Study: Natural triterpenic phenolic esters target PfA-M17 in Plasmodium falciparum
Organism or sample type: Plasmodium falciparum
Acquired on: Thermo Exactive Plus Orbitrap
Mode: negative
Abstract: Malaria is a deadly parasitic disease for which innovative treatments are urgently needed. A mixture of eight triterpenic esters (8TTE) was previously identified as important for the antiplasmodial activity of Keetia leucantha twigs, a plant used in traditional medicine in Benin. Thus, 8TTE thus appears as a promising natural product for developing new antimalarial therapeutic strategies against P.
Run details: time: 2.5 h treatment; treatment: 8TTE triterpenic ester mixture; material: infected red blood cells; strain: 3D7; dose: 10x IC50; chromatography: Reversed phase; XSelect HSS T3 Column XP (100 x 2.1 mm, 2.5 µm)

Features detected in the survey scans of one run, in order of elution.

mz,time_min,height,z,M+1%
228.196,11.25,8.5e5,-,-
209.058,11.27,2.1e6,-,-
232.118,11.28,2.7e6,-,-
213.037,11.28,5.5e5,1,11
158.024,11.30,3.4e6,2,11
276.197,11.30,3.2e6,1,14
172.097,11.30,1.8e6,-,-
237.090,11.30,8.5e5,-,-
128.951,11.30,6.1e5,-,-
415.033,11.30,4.3e5,1,12
218.139,11.31,4.5e6,-,-
387.285,11.31,4.9e5,1,26
429.368,11.31,4.3e5,-,-
339.038,11.32,3.5e6,1,9
254.175,11.32,4.6e5,-,-
229.011,11.32,4.4e5,-,-
171.066,11.33,5.7e5,1,9
635.120,11.33,4.9e5,-,-
172.900,11.34,1.9e6,-,-
174.898,11.34,1.9e6,-,-
373.306,11.35,9.8e5,1,26
117.055,11.36,1.3e6,1,5
172.900,11.37,4.1e6,1,1
114.092,11.37,7.1e5,-,-
516.216,11.37,5.5e5,2,44
195.032,11.38,2.5e6,1,6
199.000,11.38,1.5e6,1,4
166.974,11.38,4.4e5,-,-
116.928,11.39,3.4e6,-,-
130.944,11.39,2.0e6,-,-
160.935,11.39,5.3e5,-,-
321.048,11.40,4.9e5,1,12
294.254,11.41,1.5e6,1,18
136.076,11.43,7.5e5,-,-
341.316,11.43,6.5e5,1,23
282.206,11.43,5.5e5,1,16
277.085,11.43,4.6e5,-,-
343.040,11.44,1.7e6,1,8
341.024,11.44,6.1e5,-,-
321.058,11.44,5.5e5,-,-
330.227,11.45,5.5e5,1,21
228.159,11.46,7.6e5,1,12
289.212,11.47,1.7e6,1,15
276.217,11.47,6.7e5,1,14
248.032,11.48,4.3e6,1,9
230.021,11.48,6.0e5,-,-
284.258,11.48,4.4e5,1,19
285.217,11.49,2.1e6,1,16
240.159,11.49,1.1e6,1,16
344.243,11.49,1.0e6,1,18
242.175,11.49,8.9e5,-,-
210.149,11.49,6.3e5,1,13
285.254,11.49,5.8e5,1,19
303.191,11.49,5.4e5,1,14
299.233,11.49,4.7e5,1,18
299.269,11.49,4.5e5,1,19
302.196,11.49,4.3e5,1,15
344.279,11.50,3.1e6,1,19
321.194,11.50,3.1e6,1,17
483.183,11.50,1.5e6,1,19
359.290,11.50,1.1e6,1,18
212.128,11.50,9.7e5,1,14
290.196,11.50,9.1e5,1,19
359.254,11.50,6.8e5,1,21
331.223,11.50,5.7e5,1,16
206.118,11.50,5.5e5,1,14
327.228,11.50,4.9e5,1,21
360.238,11.50,4.5e5,1,17
335.246,11.50,4.3e5,1,19
320.235,11.51,7.8e5,1,18
270.170,11.51,7.4e5,-,-
185.006,11.51,6.8e5,-,-
199.022,11.54,3.1e6,-,-
117.017,11.57,8.9e5,-,-
118.022,11.58,4.5e6,-,-
119.023,11.58,8.8e5,-,-
257.027,11.59,3.7e6,1,8
243.011,11.59,6.5e5,1,8
394.656,11.59,5.1e5,2,37
221.003,11.60,7.8e5,1,7
214.987,11.60,7.7e5,-,-
243.047,11.60,5.8e5,1,8
169.048,11.61,4.1e6,-,-
227.053,11.62,9.2e5,1,9
201.025,11.65,2.0e6,1,13
209.058,11.66,3.2e6,-,-
299.005,11.66,7.4e5,1,9
117.055,11.66,5.3e5,-,-
116.928,11.66,4.6e5,-,-
159.065,11.69,1.1e6,1,9
218.102,11.70,3.2e6,1,10
122.024,11.72,1.9e6,1,7
219.086,11.75,2.0e6,-,-
155.032,11.77,5.7e5,-,-
387.285,11.77,5.3e5,-,-
209.058,11.78,4.2e6,1,9
245.033,11.78,3.2e6,1,9
232.118,11.78,3.1e6,-,-
177.076,11.78,3.0e6,-,-
359.156,11.78,2.2e6,1,14
296.183,11.78,1.9e6,1,15
388.269,11.78,1.5e6,-,-
229.056,11.78,1.1e6,1,8
327.036,11.78,5.5e5,-,-
277.128,11.81,7.9e5,-,-
324.214,11.81,5.0e5,-,-
355.067,11.87,4.2e5,-,-
209.058,11.88,4.1e6,-,-
273.065,11.88,1.6e6,1,12
372.140,11.88,6.3e5,1,17
262.129,11.89,1.3e6,1,13
209.058,11.92,3.8e6,-,-
257.087,11.92,6.0e5,-,-
251.050,11.93,1.9e6,-,-
279.081,11.93,1.4e6,-,-
185.021,11.93,6.7e5,-,-
213.074,11.96,6.1e5,-,-
208.074,12.01,7.8e5,-,-
277.075,12.01,4.8e5,1,12
488.234,12.02,2.7e6,1,21
216.159,12.02,1.8e6,-,-
359.156,12.02,1.1e6,1,16
232.118,12.04,3.4e6,1,11
260.149,12.09,2.6e6,1,13
390.285,12.09,6.5e5,-,-
121.029,12.15,3.8e6,1,8
181.071,12.17,4.4e5,-,-
356.102,12.18,1.1e6,1,14
200.165,12.19,3.7e6,-,-
174.113,12.21,8.1e5,-,-
263.149,12.22,2.1e6,1,15
217.107,12.22,1.9e6,-,-
262.165,12.22,1.4e6,1,15
194.094,12.22,7.1e5,-,-
247.118,12.22,6.4e5,-,-
138.019,12.22,4.8e5,-,-
373.306,12.23,8.8e5,-,-
200.165,12.23,4.0e6,-,-
235.118,12.23,1.6e6,-,-
265.168,12.23,5.0e5,-,-
234.134,12.26,1.6e6,-,-
131.071,12.29,4.8e5,-,-
152.071,12.31,1.5e6,1,9
332.145,12.31,9.5e5,1,15
228.087,12.32,4.3e5,-,-
261.072,12.33,4.3e6,1,10
283.053,12.33,5.0e5,1,11
243.061,12.34,9.3e5,1,10
490.177,12.36,1.6e6,1,17
115.003,12.37,4.4e5,-,-
158.118,12.38,3.2e6,1,9
114.092,12.38,7.7e5,-,-
229.046,12.39,1.6e6,1,9
191.092,12.42,4.8e6,-,-
304.077,12.42,2.2e6,1,11
129.055,12.42,1.3e6,-,-
269.038,12.42,9.9e5,-,-
261.054,12.42,5.7e5,-,-
131.034,12.43,2.3e6,1,6
236.059,12.45,5.9e5,-,-
245.113,12.48,4.9e5,1,14
318.093,12.50,2.0e6,1,12
275.087,12.51,3.3e6,1,12
245.138,12.51,1.2e6,-,-
317.243,12.52,9.2e5,1,18
149.062,12.53,9.3e5,-,-
300.217,12.53,5.4e5,1,19
177.076,12.54,2.8e6,-,-
361.099,12.54,1.2e6,1,15
229.191,12.55,2.0e6,1,13
200.165,12.56,4.8e6,1,12
289.212,12.56,2.2e6,1,14
157.086,12.56,4.3e5,-,-
132.030,12.58,3.9e6,-,-
182.045,12.60,3.1e6,-,-
177.022,12.60,1.0e6,-,-
158.081,12.60,4.9e5,-,-
161.081,12.60,4.7e5,-,-
375.114,12.61,6.1e5,1,17
346.124,12.61,4.3e5,1,14
182.045,12.63,4.3e6,1,9
123.032,12.63,1.8e6,1,7
161.045,12.63,4.9e5,-,-
257.038,12.64,2.2e6,-,-
176.032,12.64,9.7e5,-,-
157.025,12.64,4.3e5,-,-
373.060,12.65,1.6e6,1,11
158.009,12.65,1.3e6,-,-
115.003,12.65,7.5e5,-,-
285.069,12.66,8.5e5,1,12
264.048,12.66,4.7e5,-,-
147.029,12.68,1.2e6,1,5
197.017,12.68,5.2e5,-,-
191.087,12.68,4.6e5,-,-
192.095,12.69,4.7e6,1,4
177.076,12.69,3.2e6,-,-
247.056,12.70,4.3e6,1,10
229.045,12.70,8.0e5,1,10
472.166,12.70,5.3e5,1,23
363.033,12.72,8.2e5,-,-
152.071,12.73,1.2e6,1,8
193.096,12.73,5.5e5,-,-
358.124,12.75,5.6e5,1,15
273.094,12.76,5.1e5,-,-
192.095,12.77,4.5e6,-,-
244.191,12.78,4.2e6,1,13
230.175,12.78,3.0e6,1,12
296.183,12.78,1.2e6,1,15
251.050,12.78,9.4e5,1,10
279.081,12.78,5.8e5,1,12
282.206,12.78,5.7e5,1,19
141.055,12.79,2.0e6,-,-
227.176,12.79,6.0e5,1,18
223.019,12.79,5.5e5,-,-
191.088,12.79,4.8e5,-,-
316.211,12.79,4.7e5,1,19
245.113,12.81,1.3e6,1,9
202.108,12.81,8.6e5,-,-
391.109,12.83,4.5e5,1,14
133.024,12.84,5.4e5,-,-
261.054,12.84,5.1e5,-,-
243.047,12.86,1.3e6,1,8
275.020,12.87,3.4e6,1,10
215.016,12.87,2.7e6,1,7
289.016,12.87,1.7e6,1,11
274.024,12.88,8.8e5,-,-
267.035,12.88,5.8e5,-,-
159.010,12.88,4.9e5,-,-
289.036,12.93,6.0e5,1,14
257.063,12.93,4.3e5,-,-
229.032,12.94,8.9e5,1,8
259.129,12.95,8.6e5,1,12
219.086,12.96,7.6e5,-,-
145.050,12.97,1.5e6,-,-
302.098,12.99,1.3e6,1,12
115.040,12.99,8.1e5,-,-
174.113,13.00,6.4e5,1,10
177.076,13.01,2.5e6,-,-
219.086,13.01,8.6e5,-,-
268.191,13.01,6.4e5,-,-
258.206,13.02,4.6e6,1,15
244.154,13.02,3.6e6,1,14
236.022,13.02,1.7e6,1,8
256.191,13.02,1.6e6,1,14
280.131,13.02,1.2e6,1,14
262.128,13.02,1.2e6,1,12
147.065,13.02,1.1e6,1,6
310.199,13.02,8.4e5,1,15
131.071,13.02,6.6e5,-,-
341.243,13.02,4.6e5,1,20
185.081,13.02,4.5e5,-,-
216.050,13.03,1.1e6,1,8
290.160,13.03,9.0e5,1,15
238.084,13.03,8.8e5,1,9
210.149,13.04,5.9e5,1,13
202.108,13.05,2.4e6,-,-
157.050,13.05,1.2e6,1,7
174.956,13.05,1.1e6,-,-
334.088,13.05,7.1e5,1,14
404.300,13.05,5.4e5,-,-
145.086,13.06,3.1e6,1,9
387.321,13.06,4.6e5,-,-
117.055,13.08,1.8e6,-,-
633.124,13.09,1.1e6,1,21
362.119,13.09,8.4e5,1,17
348.103,13.09,5.9e5,1,14
174.040,13.10,4.1e6,1,8
917.217,13.14,1.7e6,2,73
306.065,13.15,3.1e6,2,21
386.094,13.15,4.5e5,2,36
117.055,13.19,1.4e6,-,-
245.077,13.20,3.4e6,1,10
243.061,13.20,1.8e6,-,-
257.077,13.20,4.3e5,-,-
378.096,13.21,6.4e5,1,13
554.121,13.21,6.0e5,1,24
159.065,13.24,3.6e6,1,8
219.086,13.24,7.2e5,-,-
310.198,13.24,4.5e5,1,20
290.213,13.25,2.4e6,1,16
154.087,13.25,8.1e5,-,-
158.081,13.25,7.0e5,-,-
244.154,13.26,3.4e6,-,-
174.956,13.26,2.4e6,-,-
280.131,13.26,1.3e6,1,13
226.144,13.26,1.2e6,-,-
387.321,13.26,5.1e5,1,25
289.217,13.26,5.0e5,1,19
404.300,13.26,4.7e5,1,23
112.985,13.27,7.0e5,-,-
161.045,13.27,6.4e5,-,-
354.060,13.29,4.6e6,1,11
192.095,13.31,2.1e6,-,-
218.139,13.33,3.1e6,-,-
376.135,13.34,2.4e6,1,15
166.995,13.34,1.2e6,-,-
408.106,13.34,5.2e5,1,21
313.016,13.34,4.9e5,-,-
129.019,13.35,3.8e6,1,5
232.045,13.35,2.5e6,1,9
218.066,13.35,1.9e6,1,9
304.175,13.35,1.8e6,-,-
131.071,13.35,1.2e6,1,7
332.207,13.35,8.4e5,1,17
143.034,13.35,5.3e5,-,-
401.337,13.36,5.0e5,-,-
245.077,13.38,2.3e6,1,9
187.097,13.38,1.1e6,1,9
316.150,13.38,9.5e5,1,14
189.076,13.38,5.5e5,-,-
240.159,13.39,1.0e6,1,12
242.211,13.40,3.2e6,1,15
364.081,13.40,7.0e5,-,-
191.086,13.40,4.5e5,-,-
156.102,13.41,1.1e6,-,-
219.086,13.41,7.8e5,-,-
268.191,13.41,5.5e5,-,-
304.229,13.41,4.6e5,1,16
190.054,13.42,3.4e6,1,6
197.078,13.43,2.0e6,-,-
218.139,13.44,3.6e6,-,-
145.050,13.44,2.0e6,1,6
246.061,13.44,1.8e6,1,10
273.094,13.44,4.9e5,-,-
230.066,13.46,1.1e6,1,11
443.122,13.46,6.7e5,1,18
228.050,13.46,5.2e5,-,-
141.016,13.48,4.3e6,-,-
209.058,13.48,6.8e5,1,8
473.133,13.48,6.3e5,1,22
141.016,13.51,4.3e6,-,-
260.149,13.51,1.3e6,1,16
288.180,13.51,8.6e5,-,-
274.165,13.52,2.6e6,-,-
275.087,13.52,2.0e6,1,11
217.107,13.52,1.2e6,-,-
250.120,13.52,5.1e5,-,-
320.206,13.52,4.4e5,1,20
302.196,13.53,9.1e5,-,-
299.233,13.53,7.6e5,1,17
129.055,13.53,7.4e5,-,-
272.222,13.53,5.8e5,1,17
292.175,13.53,5.5e5,1,16
243.123,13.53,5.0e5,-,-
289.164,13.54,1.5e6,1,16
317.195,13.54,4.5e5,1,18
286.165,13.55,5.9e5,1,17
142.087,13.55,4.5e5,-,-
265.082,13.56,1.2e6,1,13
141.055,13.56,7.2e5,1,8
214.144,13.56,4.2e5,-,-
382.099,13.58,1.5e6,1,15
147.029,13.58,7.3e5,-,-
402.009,13.59,4.5e6,1,9
149.008,13.59,1.1e6,1,5
604.067,13.60,4.6e6,1,18
587.027,13.60,9.6e5,1,15
317.026,13.60,6.8e5,-,-
429.019,13.60,4.5e5,-,-
191.019,13.63,1.5e6,-,-
199.006,13.63,7.8e5,1,8
282.019,13.64,4.3e5,-,-
216.050,13.65,2.1e6,1,9
245.077,13.65,9.0e5,1,13
259.056,13.65,7.0e5,1,10
155.071,13.65,5.7e5,1,9
143.071,13.66,3.7e6,1,9
302.532,13.66,1.2e6,2,19
273.072,13.66,4.5e5,-,-
115.003,13.67,1.9e6,-,-
399.008,13.67,6.7e5,-,-
741.009,13.68,2.2e6,1,17
450.980,13.68,7.9e5,-,-
248.076,13.68,4.4e5,-,-
268.131,13.68,1.4e6,1,13
205.034,13.68,1.1e6,-,-
290.966,13.68,9.2e5,-,-
782.035,13.68,8.9e5,1,20
168.990,13.68,4.7e5,-,-
174.951,13.69,3.8e6,-,-
138.970,13.69,2.0e6,-,-
174.949,13.69,9.6e5,-,-
174.948,13.69,7.8e5,-,-
866.877,13.69,6.5e5,-,-
210.981,13.69,5.3e5,-,-
690.914,13.70,2.2e6,1,12
368.998,13.70,1.1e6,1,9
377.084,13.70,4.8e5,-,-
185.988,13.71,2.1e6,-,-
174.973,13.71,1.7e6,-,-
174.940,13.71,1.5e6,-,-
186.989,13.71,9.1e5,-,-
191.014,13.71,8.1e5,-,-
712.874,13.71,7.8e5,-,-
544.961,13.71,6.6e5,-,-
784.861,13.71,6.1e5,-,-
111.008,13.71,6.0e5,-,-
350.968,13.71,5.0e5,-,-
466.929,13.71,4.7e5,-,-
350.873,13.71,4.4e5,-,-
